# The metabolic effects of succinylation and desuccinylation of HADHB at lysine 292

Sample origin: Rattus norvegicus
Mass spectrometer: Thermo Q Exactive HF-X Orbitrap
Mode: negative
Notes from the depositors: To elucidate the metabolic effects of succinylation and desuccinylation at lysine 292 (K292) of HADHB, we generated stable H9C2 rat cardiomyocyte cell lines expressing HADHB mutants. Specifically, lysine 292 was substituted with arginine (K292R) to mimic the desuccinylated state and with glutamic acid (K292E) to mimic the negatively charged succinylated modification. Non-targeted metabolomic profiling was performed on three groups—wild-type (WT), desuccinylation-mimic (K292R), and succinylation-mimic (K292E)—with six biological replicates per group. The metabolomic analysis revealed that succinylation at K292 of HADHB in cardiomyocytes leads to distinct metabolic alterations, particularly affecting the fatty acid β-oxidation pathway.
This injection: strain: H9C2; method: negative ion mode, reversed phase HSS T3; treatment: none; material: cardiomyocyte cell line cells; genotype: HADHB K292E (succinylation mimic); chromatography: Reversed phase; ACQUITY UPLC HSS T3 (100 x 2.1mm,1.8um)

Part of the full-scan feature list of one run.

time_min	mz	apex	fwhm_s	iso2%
2.06	322.088	7.4e5	10	-
2.06	82.029	7.3e5	15	-
2.06	101.019	5.8e5	10	-
2.06	76.238	5.0e5	7	-
2.07	388.502	1.0e6	6	-
2.07	197.807	7.1e5	19	-
2.07	455.975	7.0e5	10	-
2.07	464.111	5.3e5	7	-
2.08	382.109	2.0e6	7	-
2.08	357.088	8.2e5	6	-
2.08	393.977	7.2e5	10	-
2.09	208.930	7.9e5	25	-
2.09	221.093	7.6e5	12	-
2.09	282.047	6.6e5	10	-
2.09	647.929	6.6e5	19	-
2.09	640.905	6.2e5	12	-
2.09	111.044	4.9e5	17	-
2.11	283.454	5.1e6	40	-
2.11	576.906	1.1e6	16	-
2.12	106.040	3.8e6	5	-
2.12	86.024	1.6e6	5	-
2.12	95.024	1.6e6	5	-
2.12	97.040	1.4e6	10	-
2.12	89.995	1.1e6	10	-
2.12	107.024	1.1e6	9	-
2.12	88.003	1.1e6	103	-
2.12	91.029	9.2e5	7	-
2.12	99.019	9.0e5	32	-
2.12	108.019	7.3e5	11	-
2.12	121.039	6.2e5	25	-
2.12	127.050	6.1e5	34	-
2.14	572.146	1.1e6	5	-
2.14	625.948	8.4e5	13	-
2.14	394.845	6.6e5	9	-
2.14	217.002	6.3e5	24	-
2.14	392.801	5.4e5	5	-
2.14	151.039	5.0e5	7	-
2.16	514.212	2.3e6	7	-
2.16	240.484	8.1e5	16	-
2.16	127.000	5.1e5	7	-
2.17	567.917	1.9e6	43	-
2.17	528.974	7.1e5	19	-
2.17	412.117	6.6e5	6	-
2.17	338.988	6.5e5	5	-
2.17	265.119	5.6e5	4	-
2.17	428.026	5.4e5	11	-
2.18	390.135	2.8e6	8	-
2.18	180.015	2.3e6	7	-
2.18	96.976	1.1e6	4	-
2.18	470.141	8.7e5	5	-
2.18	177.040	6.3e5	34	-
2.19	252.490	4.5e6	53	-
2.19	308.957	2.8e6	48	-
2.19	197.049	1.9e6	16	-
2.19	132.048	1.5e6	6	-
2.19	549.953	1.3e6	31	-
2.19	215.982	1.1e6	40	-
2.19	155.045	1.1e6	10	-
2.19	80.964	6.8e5	6	-
2.21	179.038	5.8e6	16	-
2.21	88.011	6.6e5	24	-
2.21	110.898	5.3e5	24	-
2.22	372.120	1.5e6	9	-
2.23	289.111	8.9e5	10	-
2.23	184.061	4.9e5	7	-
2.24	176.038	2.2e6	14	-
2.24	326.027	1.3e6	7	-
2.24	383.506	1.1e6	4	-
2.24	448.031	9.7e5	4	-
2.24	348.075	9.1e5	12	-
2.24	147.096	7.5e5	5	-
2.24	312.098	7.2e5	7	-
2.24	426.051	6.1e5	8	-
2.24	180.041	6.0e5	12	-
2.24	545.125	5.8e5	4	-
2.24	224.108	5.7e5	7	-
2.26	306.093	6.6e6	6	-
2.26	417.235	5.6e6	4	-
2.26	121.081	4.5e6	6	-
2.26	527.970	4.4e6	43	-
2.26	120.074	4.2e6	6	-
2.26	497.174	2.2e6	4	-
2.26	386.032	2.1e6	10	-
2.26	324.029	2.0e6	7	-
2.26	230.096	2.0e6	8	-
2.26	146.090	1.6e6	7	-
2.26	203.065	1.2e6	4	-
2.26	443.990	8.1e5	7	-
2.26	206.101	6.9e5	4	-
2.26	381.989	6.7e5	5	-
2.26	320.127	5.9e5	5	-
2.26	119.039	5.3e5	6	-
2.27	492.143	2.6e6	4	43
2.27	96.976	1.4e6	34	-
2.27	265.066	1.3e6	7	-
2.27	554.144	1.2e6	5	-
2.27	293.151	1.2e6	6	-
2.27	159.092	9.5e5	4	-
2.27	227.140	7.8e5	12	-
2.27	282.456	7.1e5	15	-
2.27	516.189	7.0e5	4	-
2.27	433.177	6.4e5	3	-
2.27	154.918	5.8e5	12	-
2.27	607.077	5.2e5	9	-
2.28	301.058	6.0e6	6	-
2.28	429.155	5.9e6	4	-
2.28	407.174	4.0e6	4	-
2.28	318.999	1.8e6	7	-
2.28	487.112	1.8e6	4	-
2.28	367.087	1.2e6	9	-
2.28	219.076	1.0e6	4	-
2.28	343.043	9.5e5	9	-
2.28	227.103	8.3e5	12	-
2.28	378.955	7.1e5	5	-
2.28	243.083	6.9e5	10	-
2.28	201.076	6.8e5	12	-
2.28	388.029	6.4e5	6	-
2.28	154.919	5.0e5	13	-
2.29	380.999	2.5e6	7	-
2.29	142.065	2.5e6	6	-
2.29	260.035	1.9e6	5	-
2.29	225.064	1.8e6	8	-
2.29	320.996	1.1e6	8	-
2.29	382.996	9.1e5	6	-
2.29	315.096	7.7e5	4	-
2.29	392.148	7.6e5	7	-
2.29	438.958	6.8e5	9	-
2.29	130.065	6.2e5	4	-
2.31	174.022	1.0e6	11	-
2.31	394.845	5.8e5	15	-
2.31	199.059	5.3e5	18	-
2.33	229.155	4.5e6	7	-
2.33	229.214	1.5e6	247	-
2.33	118.058	1.2e6	11	-
2.33	424.104	9.9e5	7	-
2.33	269.211	9.7e5	73	-
2.33	163.039	6.5e5	23	-
2.33	157.013	6.5e5	9	-
2.33	217.028	6.0e5	28	-
2.33	309.458	5.2e5	7	-
2.33	144.045	4.9e5	4	-
2.34	408.090	1.3e6	9	-
2.34	250.144	8.5e5	6	-
2.34	122.032	6.1e5	17	-
2.34	170.901	5.7e5	7	-
2.36	197.057	7.8e5	14	-
2.36	169.050	7.4e5	16	-
2.36	279.027	5.3e5	6	-
2.36	111.044	5.2e5	10	-
2.37	234.009	5.1e6	5	69
2.37	317.992	4.4e6	5	-
2.37	174.058	4.3e6	5	-
2.37	181.006	3.5e6	6	-
2.37	296.008	3.3e6	5	-
2.37	419.056	2.1e6	4	-
2.37	421.051	1.5e6	4	-
2.37	259.986	1.2e6	5	-
2.37	298.006	1.1e6	4	-
2.37	375.950	9.2e5	5	-
2.37	313.949	9.1e5	4	-
2.37	337.994	7.9e5	5	-
2.37	377.946	7.6e5	7	-
2.37	238.003	6.5e5	3	-
2.37	327.935	5.5e5	3	-
2.37	101.019	5.3e5	11	-
2.38	162.055	1.9e6	6	-
2.38	183.003	1.7e6	6	-
2.38	282.967	1.3e6	13	-
2.38	319.988	1.3e6	5	-
2.38	362.039	1.2e6	7	-
2.38	350.077	9.9e5	8	-
2.38	315.947	8.3e5	4	-
2.38	310.046	6.8e5	4	-
2.38	129.037	6.5e5	20	-
2.38	91.029	6.4e5	6	-
2.38	399.993	5.9e5	4	-
2.38	168.045	5.6e5	10	-
2.38	126.030	5.6e5	6	-
2.38	156.066	5.3e5	7	-
2.38	270.943	5.0e5	4	-
2.39	98.024	2.9e6	7	-
2.39	92.024	8.1e5	16	-
2.39	134.036	7.9e5	3	-
2.39	319.096	6.4e5	7	-
2.39	112.998	6.3e5	6	-
2.39	99.019	6.0e5	7	-
2.39	89.995	5.8e5	3	-
2.39	85.003	5.5e5	10	-
2.40	392.120	1.4e6	26	-
2.40	239.009	1.2e6	10	-
2.40	197.118	7.3e5	56	-
2.40	140.034	5.7e5	6	-
2.42	259.130	4.1e6	10	-
2.42	414.589	3.0e6	7	-
2.42	109.040	2.8e6	5	-
2.42	503.692	1.5e6	6	-
2.42	343.068	1.1e6	12	-
2.42	301.009	8.2e5	8	-
2.42	830.182	6.5e5	6	-
2.42	162.893	4.9e5	8	-
2.43	183.077	1.3e6	6	-
2.43	346.055	6.5e5	9	-
2.43	92.924	6.4e5	9	-
2.44	728.154	3.5e6	7	-
2.44	363.571	3.4e6	6	-
2.44	128.017	2.3e6	12	-
2.44	921.355	9.7e5	5	-
2.44	330.801	5.9e5	27	-
2.44	241.070	5.5e5	17	-
2.44	503.960	5.2e5	5	-
2.46	217.064	5.7e6	6	-
2.46	342.566	3.7e6	15	-
2.46	899.375	2.7e6	6	-
2.46	129.072	1.1e6	12	-
2.46	312.999	8.5e5	14	-
2.46	340.073	7.3e5	4	-
2.46	750.134	7.0e5	8	-
2.46	110.898	6.3e5	30	-
2.46	227.031	5.0e5	5	-
2.47	129.065	5.1e6	12	-
2.47	129.440	9.5e5	13	-
2.47	187.061	7.6e5	31	-
2.47	297.945	6.0e5	8	-
2.48	440.130	5.2e6	6	-
2.48	190.053	3.5e6	8	-
2.48	143.034	1.7e6	128	-
2.48	144.029	5.5e5	8	-
2.48	173.117	5.4e5	5	-
2.48	177.040	5.1e5	5	-
2.48	506.917	4.9e5	7	-
2.49	305.022	2.2e6	70	-
2.49	507.157	1.5e6	9	-
2.49	462.114	1.4e6	8	-
2.49	331.020	9.8e5	13	-
2.49	506.189	7.3e5	4	-
2.49	270.943	7.1e5	26	-
2.49	141.029	6.6e5	16	-
2.49	113.035	5.3e5	11	-
2.49	110.023	5.0e5	6	-
2.50	272.441	1.0e6	18	-
2.50	199.804	8.1e5	7	-
2.50	271.443	7.0e5	9	-
2.50	291.451	6.2e5	7	-
2.50	246.080	6.0e5	3	-
2.52	227.041	4.7e6	6	-
2.52	202.996	2.2e6	6	-
2.52	168.018	1.3e6	4	-
2.52	282.956	1.1e6	27	-
2.52	535.872	9.5e5	33	-
2.52	261.961	9.2e5	13	-
2.52	387.027	9.2e5	47	-
2.52	565.043	8.7e5	18	-
2.52	236.865	6.1e5	11	-
2.53	158.081	2.2e6	11	-
2.53	149.009	1.4e6	6	-
2.53	204.994	1.0e6	6	-
2.53	96.008	9.2e5	12	-
2.53	99.019	6.0e5	7	-
2.53	228.042	5.3e5	4	-
2.54	160.841	4.3e6	68	-
2.54	524.929	1.6e6	34	-
2.54	293.114	1.2e6	8	-
2.54	171.011	1.2e6	7	-
2.54	786.153	1.1e6	8	-
2.54	169.016	7.4e5	7	-
2.54	298.930	6.7e5	5	-
2.54	252.991	5.7e5	7	-
2.54	139.039	5.6e5	16	-
2.55	742.170	7.5e5	7	-
2.55	119.038	6.4e5	5	-
2.57	504.945	1.4e6	16	-
2.57	252.088	1.3e6	7	-
2.57	83.049	7.8e5	13	-
2.57	96.955	6.4e5	27	-
2.57	126.001	5.0e5	8	-
2.58	127.039	3.1e6	13	-
2.58	127.014	8.3e5	31	-
2.58	91.029	5.4e5	15	-
2.59	297.443	4.1e6	60	-
2.59	784.146	2.9e6	6	-
2.59	391.571	2.4e6	7	-
2.59	482.960	2.0e6	53	-
2.59	448.004	7.3e5	28	-
2.59	268.801	5.9e5	26	-
2.59	340.915	5.6e5	8	-
2.59	100.003	5.0e5	8	-
2.61	162.838	4.6e6	68	-
2.61	240.977	4.2e6	41	-
2.61	249.014	2.7e6	9	-
2.61	281.100	1.4e6	7	-
2.61	293.062	1.2e6	11	-
2.61	535.585	1.0e6	17	-
2.61	227.030	1.0e6	9	-
2.61	306.973	9.3e5	10	-
2.61	366.080	7.3e5	4	-
2.62	187.014	6.4e6	10	32
2.62	85.028	1.5e6	19	-
2.62	85.065	1.4e6	10	-
2.62	383.052	1.0e6	19	-
2.62	316.421	1.0e6	18	-
2.62	244.972	7.5e5	6	-
2.62	195.810	7.5e5	23	-
2.62	154.919	6.4e5	21	-
2.62	544.886	6.2e5	32	-
2.63	209.989	1.2e6	10	-
2.63	263.139	9.9e5	5	-
2.63	111.044	8.6e5	15	-
2.63	144.044	6.1e5	25	-
2.63	157.013	6.0e5	25	-
2.63	133.050	6.0e5	11	-
2.63	156.066	5.6e5	19	-
2.63	88.011	5.3e5	8	-
2.64	535.084	1.8e6	28	-
2.64	153.022	1.4e6	9	-
2.64	128.671	9.1e5	13	-
2.64	526.923	6.6e5	21	-
2.64	154.918	6.1e5	23	-
2.64	314.905	5.9e5	14	-
2.64	177.032	5.2e5	14	-
2.64	392.593	5.1e5	6	-
2.64	241.478	4.9e5	35	-
2.66	390.562	3.2e6	8	-
2.66	782.133	1.0e6	13	-
2.66	129.075	7.8e5	14	-
2.66	364.959	5.9e5	32	-
2.66	271.443	5.7e5	7	-
2.67	434.131	2.4e6	12	-
2.67	236.931	1.3e6	63	-
2.67	426.145	1.2e6	8	-
2.67	107.035	5.2e5	14	-
2.68	296.082	5.8e6	5	-
2.68	382.550	3.5e6	27	-
2.68	394.057	1.7e6	5	-
2.68	571.264	1.1e6	4	-
2.68	386.113	9.5e5	7	-
2.68	273.055	7.4e5	4	-
2.68	359.078	5.1e5	9	-
2.69	565.050	5.3e5	5	-
2.71	119.038	5.8e5	5	-
2.71	127.050	4.9e5	32	-
2.72	83.024	5.5e6	7	-
2.72	277.122	5.0e6	5	-
2.72	297.945	6.6e5	32	-
2.72	82.029	5.7e5	6	-
2.72	291.451	4.8e5	17	-
2.73	313.100	4.9e6	5	38
2.74	243.171	6.4e6	6	-
2.74	138.055	2.0e6	7	-
2.74	188.092	2.0e6	7	-
2.74	385.154	1.1e6	9	-
2.74	258.913	1.1e6	38	-
2.74	229.028	6.8e5	16	-
2.74	301.130	5.3e5	5	-
2.75	771.316	3.2e6	8	-
2.75	219.107	1.1e6	7	-
2.75	113.034	5.0e5	18	-
2.77	218.103	2.3e6	12	-
2.77	198.975	1.3e6	65	-
2.77	172.097	8.9e5	10	-
2.77	793.299	6.1e5	5	-
2.77	182.045	5.4e5	6	-
2.78	422.159	8.5e5	13	-
2.79	329.123	8.6e5	9	-
2.79	456.283	6.3e5	5	-
2.79	259.022	5.4e5	29	-
2.81	145.050	3.4e6	47	-
2.81	110.023	7.0e5	31	-
2.81	659.257	6.6e5	5	-
2.82	271.939	4.1e6	51	-
2.82	404.055	1.3e6	12	-
2.82	504.944	1.3e6	26	-
2.82	121.038	6.2e5	31	-
2.82	144.029	5.9e5	9	-
2.83	273.127	1.2e6	5	-
2.83	454.572	9.2e5	27	-
2.83	659.248	9.1e5	7	-
2.83	252.101	8.8e5	5	-
2.83	399.568	6.7e5	8	-
2.83	210.929	5.7e5	25	-
2.83	404.999	4.9e5	17	-
2.83	236.866	4.9e5	41	-
2.84	196.010	1.9e6	6	-
2.84	280.978	1.1e6	42	-
2.84	93.033	7.4e5	12	-
2.84	565.043	6.2e5	13	-
2.84	140.034	5.4e5	22	-
2.84	256.934	5.2e5	22	-
2.86	404.148	5.7e6	14	-
2.86	157.050	5.3e6	8	-
2.86	260.976	1.8e6	66	-
2.86	282.967	8.6e5	5	-
2.86	328.058	6.6e5	25	-
2.86	245.060	5.6e5	8	-
2.87	137.023	3.6e6	9	-
2.87	403.555	3.2e6	24	-
2.87	113.059	1.6e6	9	-
2.88	142.019	2.9e6	113	-
2.88	164.835	1.5e6	66	-
2.88	241.216	1.5e6	213	-
2.88	426.130	1.0e6	9	-
